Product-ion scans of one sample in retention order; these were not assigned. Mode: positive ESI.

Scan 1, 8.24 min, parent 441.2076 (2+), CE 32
- large [>30%]: 441.205
- medium [5-30%]: 86.096,426.202,432.200,829.401,859.422
- small [<5%]: 84.081,129.102,417.207,426.715,432.697,447.307,535.254,860.409

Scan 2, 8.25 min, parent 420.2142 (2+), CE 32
- large [>30%]: 86.096
- medium [5-30%]: 87.100,132.102,171.112,340.179,594.267,668.340,725.359
- small [<5%]: 143.118,302.794,499.200,566.279,707.351,724.360

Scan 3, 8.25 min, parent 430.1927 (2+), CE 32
- large [>30%]: 86.096,412.120,837.451
- medium [5-30%]: 302.777,329.085,373.163,373.671,374.184,402.105,421.184,437.208,611.271,724.353,838.452

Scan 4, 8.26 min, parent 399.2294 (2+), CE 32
- large [>30%]: 86.096
- medium [5-30%]: 84.044,110.072,132.102,134.108,156.076,171.114,197.130,201.123,320.172
- small [<5%]: 84.667

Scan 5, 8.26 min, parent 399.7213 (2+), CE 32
- large [>30%]: 86.096
- medium [5-30%]: 84.045,110.072,132.101,171.113,197.129,202.210,320.176
- small [<5%]: 97.851,139.393,180.245

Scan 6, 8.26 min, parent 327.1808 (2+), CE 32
- large [>30%]: 304.178,327.185
- medium [5-30%]: 98.984,107.049,110.071,119.049,123.044,147.045,165.055,281.174,281.675,304.679,313.205,334.237

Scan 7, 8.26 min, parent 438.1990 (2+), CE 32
- large [>30%]: 116.034,158.045,420.238
- medium [5-30%]: 81.070,86.096,112.040,119.086,132.065,133.101,159.116,261.188,392.277,393.281,402.228

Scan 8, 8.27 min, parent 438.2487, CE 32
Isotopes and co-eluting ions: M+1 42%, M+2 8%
- large [>30%]: 116.034,158.045,438.245
- medium [5-30%]: 70.029,81.070,112.040,119.086,131.085,132.066,159.115,261.185,393.282,402.227,420.238

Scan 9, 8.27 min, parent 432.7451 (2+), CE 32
- large [>30%]: 120.081,129.103,207.113
- medium [5-30%]: 84.081,86.096,101.071,133.061,136.076,162.091,235.108,240.135,245.078,260.199,630.381

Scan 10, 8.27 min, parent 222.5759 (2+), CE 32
- large [>30%]: 225.043
- medium [5-30%]: 84.045,207.032,227.022
- small [<5%]: 128.037,172.028,206.562,209.011,215.568

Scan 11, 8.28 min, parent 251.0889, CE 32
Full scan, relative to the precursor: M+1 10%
- large [>30%]: 188.969,206.980,218.981,236.992,251.088
- medium [5-30%]: 84.081,84.959,98.985,174.042,174.955,192.963,216.207,220.999,236.947

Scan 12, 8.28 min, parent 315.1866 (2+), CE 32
- large [>30%]: 297.184,301.061
- medium [5-30%]: 93.070,110.071,143.086,169.100,185.096,187.112,199.113,201.128,213.126,231.138,279.174,306.184

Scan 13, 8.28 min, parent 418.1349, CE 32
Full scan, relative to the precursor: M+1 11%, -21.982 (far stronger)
- large [>30%]: 160.035,418.136
- medium [5-30%]: 321.085
- small [<5%]: 70.065,86.097,160.059,212.022,241.097,293.086,303.075,307.104,309.076,390.136,400.252

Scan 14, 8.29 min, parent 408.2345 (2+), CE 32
- large [>30%]: 86.096,128.034,132.102,390.225
- medium [5-30%]: 84.044,101.071,103.665,115.905,238.609,283.190,299.194,376.253,632.114,706.466

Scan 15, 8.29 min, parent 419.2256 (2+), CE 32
- large [>30%]: 86.096,160.034,161.038
- medium [5-30%]: 101.069,110.920,113.943,116.071,129.103,144.242,186.124,234.105,302.802,321.072,724.350

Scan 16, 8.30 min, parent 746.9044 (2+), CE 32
- large [>30%]: 746.906
- medium [5-30%]: 116.071,120.081,129.102,186.124,207.113,234.108,235.108,363.165,419.221
- small [<5%]: 110.072,147.077,240.134,548.268

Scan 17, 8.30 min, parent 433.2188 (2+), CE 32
- large [>30%]: 86.097,133.061,136.076,245.076,358.159
- medium [5-30%]: 72.081,87.056,88.040,207.114,217.084,279.098,296.127,415.173,471.241

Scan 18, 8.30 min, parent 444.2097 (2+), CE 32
- large [>30%]: 329.081,412.118,430.129
- medium [5-30%]: 86.097,133.061,172.029,181.061,217.082,245.077,285.089,303.101,347.092,530.259,643.338

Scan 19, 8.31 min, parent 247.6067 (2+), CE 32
- large [>30%]: 72.938,84.960,158.929,159.065,183.912,184.914,185.911,185.999,214.959,216.008,218.957,219.026,229.601,232.929

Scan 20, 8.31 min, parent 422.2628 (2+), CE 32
- large [>30%]: 86.097,129.103,142.050,404.244
- medium [5-30%]: 70.065,84.081,96.044,114.055,120.080,215.140,243.133,261.183,386.233,601.390

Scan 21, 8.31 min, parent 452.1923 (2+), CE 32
- large [>30%]: 285.651,336.182,341.662,350.172,407.687,443.679,444.181
- medium [5-30%]: 81.070,130.051,292.152,355.163,386.165,408.197,434.255

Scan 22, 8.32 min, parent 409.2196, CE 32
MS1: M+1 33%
- large [>30%]: 409.220
- small [<5%]: 80.047,86.097,344.330,391.207

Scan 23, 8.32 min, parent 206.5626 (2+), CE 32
- large [>30%]: 127.956,145.967,159.946,163.977,177.957,191.972
- medium [5-30%]: 83.930,116.053,141.936,144.958,146.968,173.960,178.957,192.969

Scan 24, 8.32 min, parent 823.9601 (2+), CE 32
- large [>30%]: 120.081,823.955
- medium [5-30%]: 129.102,147.077,165.103,240.135,260.161,276.134,660.363,750.921,751.422
- small [<5%]: 186.124,742.412,789.409

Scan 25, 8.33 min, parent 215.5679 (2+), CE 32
- large [>30%]: 84.044,84.081,84.960,99.080,128.037,168.926,182.904,182.942,184.912,186.934,187.027,188.024,200.952
- medium [5-30%]: 185.901

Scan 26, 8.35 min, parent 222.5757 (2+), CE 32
- large [>30%]: 225.043
- medium [5-30%]: 84.044,207.032,215.568,227.022
- small [<5%]: 116.071,119.031,128.036,137.049,172.028,190.038,206.563,209.012,329.079

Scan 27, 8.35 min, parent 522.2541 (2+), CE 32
- large [>30%]: 212.140,256.129,284.124,532.272,661.316,760.385
- medium [5-30%]: 157.062,183.114,201.123,229.117,239.102,240.135,662.318,761.388

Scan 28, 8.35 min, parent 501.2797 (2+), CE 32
- large [>30%]: 72.081,86.096
- medium [5-30%]: 84.044,90.055,101.071,102.055,110.071,185.166,189.124,213.160,231.099,483.255,700.350,813.425

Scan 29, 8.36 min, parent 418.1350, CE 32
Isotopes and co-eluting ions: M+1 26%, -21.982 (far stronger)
- large [>30%]: 160.035,418.136
- small [<5%]: 70.065,86.097,91.055,293.086,321.083,325.113,390.139

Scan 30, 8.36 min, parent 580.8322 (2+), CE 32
- large [>30%]: 201.124,580.833
- medium [5-30%]: 84.081,86.097,87.055,88.039,110.071,129.102,156.102,183.113,229.118,460.281,634.383,932.539

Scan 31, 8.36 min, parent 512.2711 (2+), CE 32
- large [>30%]: 72.081,86.096,185.164,512.266
- medium [5-30%]: 84.044,110.071,140.068,213.159,494.253,683.320,722.323,811.374,812.375,835.405

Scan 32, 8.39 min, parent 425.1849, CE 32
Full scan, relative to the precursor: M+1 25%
- large [>30%]: 407.175
- medium [5-30%]: 345.132,363.146,371.146,389.168
- small [<5%]: 110.071,329.132,355.371

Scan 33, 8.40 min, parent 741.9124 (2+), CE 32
- large [>30%]: 129.102,741.916
- medium [5-30%]: 130.050,147.077,240.134,577.336,595.345
- small [<5%]: 186.124,197.129,216.098,260.161,694.412,789.410,888.476

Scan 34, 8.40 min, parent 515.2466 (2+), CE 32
- large [>30%]: 72.081,256.129,532.272,647.300,746.370
- medium [5-30%]: 108.080,212.140,239.102,239.149,240.135,284.125,398.195,399.199,747.366

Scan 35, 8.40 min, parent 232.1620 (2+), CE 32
- large [>30%]: 84.081,121.084,143.069,183.912,214.152,217.953,223.157,232.159
- medium [5-30%]: 85.029,174.123,193.127,199.944,201.043,214.654

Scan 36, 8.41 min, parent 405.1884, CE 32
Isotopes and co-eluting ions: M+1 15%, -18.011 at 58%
- large [>30%]: 405.188
- small [<5%]: 56.971,70.065,120.080,148.111,160.112,161.020,234.149,260.100,277.106,334.234,388.281

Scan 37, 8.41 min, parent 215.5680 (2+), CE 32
- large [>30%]: 72.938,84.044,84.081,84.960,99.081,168.925,182.902,182.941,184.915,185.904,186.933,187.026,188.025,200.950

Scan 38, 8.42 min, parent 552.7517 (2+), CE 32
- large [>30%]: 84.044,86.097,110.072,129.102,188.071,201.124,205.098,244.093,521.749,522.247,534.306,603.335,732.354,833.418

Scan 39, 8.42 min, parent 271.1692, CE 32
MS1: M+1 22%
- large [>30%]: 271.166
- medium [5-30%]: 84.960,117.070,131.085,143.085,183.118,200.917,211.150,225.163,228.913,253.158,256.907
- small [<5%]: 169.103,257.906

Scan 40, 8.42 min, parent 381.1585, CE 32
- large [>30%]: 345.121,363.140
- medium [5-30%]: 110.072,228.053,236.870,237.024,301.095,302.804,314.008,319.106,327.106,337.115

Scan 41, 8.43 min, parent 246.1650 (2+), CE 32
- large [>30%]: 183.912,199.944,213.960,217.954,228.154,237.160
- medium [5-30%]: 114.103,201.922,208.138,214.158,215.164,223.163,231.969,237.662

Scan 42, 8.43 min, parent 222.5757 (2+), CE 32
- large [>30%]: 225.043
- medium [5-30%]: 84.044,207.032,227.022
- small [<5%]: 128.037,172.029,206.562,209.010,215.569

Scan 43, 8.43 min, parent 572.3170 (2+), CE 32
- large [>30%]: 133.061,232.130
- medium [5-30%]: 84.044,86.096,87.056,101.072,185.165,213.161,215.103,231.097,700.345,813.438,814.420,912.519

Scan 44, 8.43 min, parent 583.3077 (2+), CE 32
- large [>30%]: 86.097,110.072,133.061,185.165,525.288,953.462
- medium [5-30%]: 84.044,101.071,196.097,213.160,381.171,468.226,825.397,936.427

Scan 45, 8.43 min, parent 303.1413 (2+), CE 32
- large [>30%]: 525.284,583.293
- medium [5-30%]: 55.224,111.313,148.600,216.873,256.838,257.194,270.916,280.195,288.925,525.115,584.066,584.291

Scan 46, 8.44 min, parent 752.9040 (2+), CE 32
- large [>30%]: 110.071
- medium [5-30%]: 120.081,129.103,136.076,195.087,201.123,381.171,743.887,744.383,746.368,746.699,747.033,761.343,800.937

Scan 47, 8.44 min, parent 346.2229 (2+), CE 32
- large [>30%]: 84.081,125.621,209.080,314.528

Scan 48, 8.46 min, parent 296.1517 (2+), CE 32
- large [>30%]: 296.152,299.063,569.314
- medium [5-30%]: 84.044,130.050,281.053,283.031,417.314,570.314
- small [<5%]: 113.342,195.875,208.881,281.912,523.461

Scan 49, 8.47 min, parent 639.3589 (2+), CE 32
- large [>30%]: 110.072,129.102,199.180,207.113,639.359,846.885
- medium [5-30%]: 101.071,120.081,201.123,227.176,269.162,837.877,847.378,903.432

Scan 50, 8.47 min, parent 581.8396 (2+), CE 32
- large [>30%]: 86.096,110.071,201.123,269.160,387.170,581.839
- medium [5-30%]: 84.044,101.071,221.103,249.096,387.668,443.712,462.298,493.246

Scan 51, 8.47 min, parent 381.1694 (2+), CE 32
- large [>30%]: 86.097,110.071,196.096,210.093,238.604,267.114,381.172
- medium [5-30%]: 195.088,196.597,224.606,267.616,282.120,309.658,323.659

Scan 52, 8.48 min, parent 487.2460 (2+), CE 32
- large [>30%]: 72.081,86.096,110.071,381.170
- medium [5-30%]: 195.088,196.096,210.093,238.604,267.114,381.671,423.715,437.712,487.246,761.334

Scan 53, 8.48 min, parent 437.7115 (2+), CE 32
- large [>30%]: 86.096,110.071,381.169,381.670
- medium [5-30%]: 195.088,196.095,210.092,238.604,267.114,309.657,323.656,423.716,437.714,761.331

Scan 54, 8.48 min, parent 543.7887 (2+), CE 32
- large [>30%]: 86.096,110.072,381.170,437.712,487.245
- medium [5-30%]: 195.088,267.112,381.671,423.715,438.213,487.747,761.331,874.420,973.488

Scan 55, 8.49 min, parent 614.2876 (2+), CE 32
- large [>30%]: 102.055,110.072,115.050,129.102,157.061,202.082,460.280,609.557,750.721,751.055,751.388,751.718
- medium [5-30%]: 783.063,783.397

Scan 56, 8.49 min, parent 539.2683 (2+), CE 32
- large [>30%]: 86.097,110.071
- medium [5-30%]: 84.045,84.081,102.725,105.070,120.081,129.103,201.129,269.160,357.750,459.245,477.277,530.267

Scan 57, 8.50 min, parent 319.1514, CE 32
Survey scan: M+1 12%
- large [>30%]: 319.152
- medium [5-30%]: 220.885
- small [<5%]: 202.873,218.869,219.876,301.140,304.943

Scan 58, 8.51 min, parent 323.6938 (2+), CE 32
- large [>30%]: 72.081,110.072,190.873,208.884,213.100,218.868,305.176,308.935,317.212,529.301
- medium [5-30%]: 72.937,220.884,312.168,426.275

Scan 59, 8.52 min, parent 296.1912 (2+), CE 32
- large [>30%]: 299.062
- medium [5-30%]: 195.877,201.864,213.886,225.883,251.865,281.053,281.910,283.033,569.317
- small [<5%]: 84.043,177.866,269.875,285.049

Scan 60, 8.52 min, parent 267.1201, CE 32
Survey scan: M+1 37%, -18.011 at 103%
- large [>30%]: 267.116
- medium [5-30%]: 193.082,207.102

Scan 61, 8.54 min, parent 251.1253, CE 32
- large [>30%]: 188.970,206.980,218.981,236.992,251.129
- medium [5-30%]: 98.985,113.960,174.953,192.964,204.964,220.998

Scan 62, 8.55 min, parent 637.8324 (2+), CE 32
- large [>30%]: 101.070,110.072,120.080,129.103,136.076,199.180
- medium [5-30%]: 102.055,119.084,130.050,185.165,227.178,442.589,923.398

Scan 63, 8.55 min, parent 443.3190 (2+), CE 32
- large [>30%]: 84.081,112.112,321.147,434.314
- medium [5-30%]: 70.065,116.070,129.103,252.256,377.161,385.670,416.303,425.306,425.800,434.800

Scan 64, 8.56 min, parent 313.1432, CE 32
- large [>30%]: 299.062
- medium [5-30%]: 91.054,149.024,265.020,281.053,283.030
- small [<5%]: 156.118,266.993,296.952,297.048

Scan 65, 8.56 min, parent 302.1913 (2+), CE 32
- large [>30%]: 60.774,72.525,99.687,110.071,127.306,270.917,274.854,279.186,288.928,540.524

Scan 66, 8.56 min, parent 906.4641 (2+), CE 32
- large [>30%]: 129.102,136.076,233.165,389.212,503.261,666.323,765.396,897.949
- medium [5-30%]: 226.120,243.144,244.092,261.161,667.323,878.481

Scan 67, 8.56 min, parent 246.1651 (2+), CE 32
- large [>30%]: 183.912,199.943,213.959,217.954
- medium [5-30%]: 165.903,167.919,168.927,185.928,201.923,203.938,228.154,231.971,237.161,246.165

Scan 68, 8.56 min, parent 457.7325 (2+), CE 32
- large [>30%]: 72.081,256.129,403.231,532.271,631.342
- medium [5-30%]: 152.071,201.123,212.140,229.115,239.102,284.124,287.132,405.705,632.334

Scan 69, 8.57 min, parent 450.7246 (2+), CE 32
- large [>30%]: 72.082,334.200,403.234
- medium [5-30%]: 81.070,87.057,162.130,207.127,256.131,288.200,303.806,419.866,432.277,518.258,617.330

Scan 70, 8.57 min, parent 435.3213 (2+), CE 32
- large [>30%]: 72.081,81.070,84.081,98.097,99.082,112.112,129.139,299.204,315.199,335.193,390.268,426.315,519.428,535.419

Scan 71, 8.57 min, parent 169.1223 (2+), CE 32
- large [>30%]: 106.944,108.959
- medium [5-30%]: 60.938,76.933,77.941,90.949,93.936,94.944,122.939,124.954,134.939,136.954,140.949,154.965

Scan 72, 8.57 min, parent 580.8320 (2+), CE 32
- large [>30%]: 86.097,110.071,201.123,562.313,580.833
- medium [5-30%]: 84.045,87.100,196.061,381.172,381.667,382.174,460.279,563.333,932.561

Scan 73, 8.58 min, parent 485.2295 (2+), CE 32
- large [>30%]: 73.725,80.277,84.044,84.080,86.096,110.072,120.082,166.087,187.108,273.061,462.698,475.754,610.775,929.821

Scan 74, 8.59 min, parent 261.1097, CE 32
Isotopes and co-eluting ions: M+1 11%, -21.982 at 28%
- large [>30%]: 261.112
- small [<5%]: 84.080,84.959,119.086,135.012,145.101,160.090,183.117,201.043,247.015

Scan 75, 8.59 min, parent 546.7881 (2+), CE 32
- large [>30%]: 86.096,110.071,136.075,182.081,296.123
- medium [5-30%]: 84.044,84.081,101.071,129.102,165.054,262.068,279.098,514.279,571.274

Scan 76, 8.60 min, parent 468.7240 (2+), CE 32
- large [>30%]: 208.883,280.941,352.211,446.726,468.719
- medium [5-30%]: 86.096,110.072,190.873,191.881,308.933,334.328,419.848,447.234,450.274

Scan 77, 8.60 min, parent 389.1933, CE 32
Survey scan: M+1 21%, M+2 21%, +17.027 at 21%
- large [>30%]: 389.191
- medium [5-30%]: 289.191,371.183
- small [<5%]: 106.030,143.006,216.087

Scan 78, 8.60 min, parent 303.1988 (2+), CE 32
- large [>30%]: 184.171,257.194,270.917,280.197,280.697,288.928
- medium [5-30%]: 60.665,61.053,110.070,184.137,243.869,256.841,257.692,274.853

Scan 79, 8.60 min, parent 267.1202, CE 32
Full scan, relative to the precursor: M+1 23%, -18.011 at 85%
- large [>30%]: 74.232,84.960,133.312,227.884

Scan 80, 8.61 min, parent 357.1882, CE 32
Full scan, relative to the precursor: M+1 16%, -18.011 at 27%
- large [>30%]: 357.191
- small [<5%]: 173.497

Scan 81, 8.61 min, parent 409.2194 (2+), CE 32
- large [>30%]: 409.224
- small [<5%]: 102.299,102.311,181.058,391.207

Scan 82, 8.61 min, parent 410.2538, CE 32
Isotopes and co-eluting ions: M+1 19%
- large [>30%]: 128.035,410.249
- medium [5-30%]: 82.029,93.070,121.102,263.201,273.183,328.224,346.236,364.249,374.233,392.242
- small [<5%]: 81.070,135.118

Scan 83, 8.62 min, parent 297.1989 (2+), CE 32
- large [>30%]: 299.062
- medium [5-30%]: 84.044,130.050,265.019,281.052,283.030,300.060
- small [<5%]: 225.046,261.141,279.176,285.051,298.983,417.313,419.326

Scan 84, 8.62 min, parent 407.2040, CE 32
- large [>30%]: 407.206
- small [<5%]: 72.081,81.069,99.081,192.211,236.165,290.213,302.798,336.258,345.139,365.243,371.152,389.179,390.306

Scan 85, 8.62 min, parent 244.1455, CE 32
- large [>30%]: 55.934,84.960,85.028,162.114,181.917,185.909,199.927,215.955,218.870,229.926
- medium [5-30%]: 197.942,220.881

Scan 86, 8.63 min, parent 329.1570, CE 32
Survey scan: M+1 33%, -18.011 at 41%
- large [>30%]: 98.984,183.063,223.080,255.121,311.162
- medium [5-30%]: 95.017,302.749

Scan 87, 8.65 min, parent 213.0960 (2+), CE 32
- large [>30%]: 168.080,186.080,195.085,198.986,204.091
- medium [5-30%]: 84.959,88.076,159.014,168.976,177.085,181.087,183.912,195.589,204.594

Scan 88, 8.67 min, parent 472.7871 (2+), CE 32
- large [>30%]: 129.102,187.144,215.139
- medium [5-30%]: 74.060,84.081,86.096,101.071,142.123,188.147,242.187,243.135,375.223,583.385,730.434

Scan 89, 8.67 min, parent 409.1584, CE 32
- large [>30%]: 102.297,391.207
- medium [5-30%]: 181.059

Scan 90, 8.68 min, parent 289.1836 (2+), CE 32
- large [>30%]: 87.055,218.651,227.657
- medium [5-30%]: 210.138,217.122,219.148,228.158,231.143,236.663,240.150,250.659,271.169,417.310,463.316

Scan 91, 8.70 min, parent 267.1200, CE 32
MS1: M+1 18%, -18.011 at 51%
- large [>30%]: 157.102,207.107,222.993,249.107

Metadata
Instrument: Thermo Q Exactive HF-X Orbitrap
Run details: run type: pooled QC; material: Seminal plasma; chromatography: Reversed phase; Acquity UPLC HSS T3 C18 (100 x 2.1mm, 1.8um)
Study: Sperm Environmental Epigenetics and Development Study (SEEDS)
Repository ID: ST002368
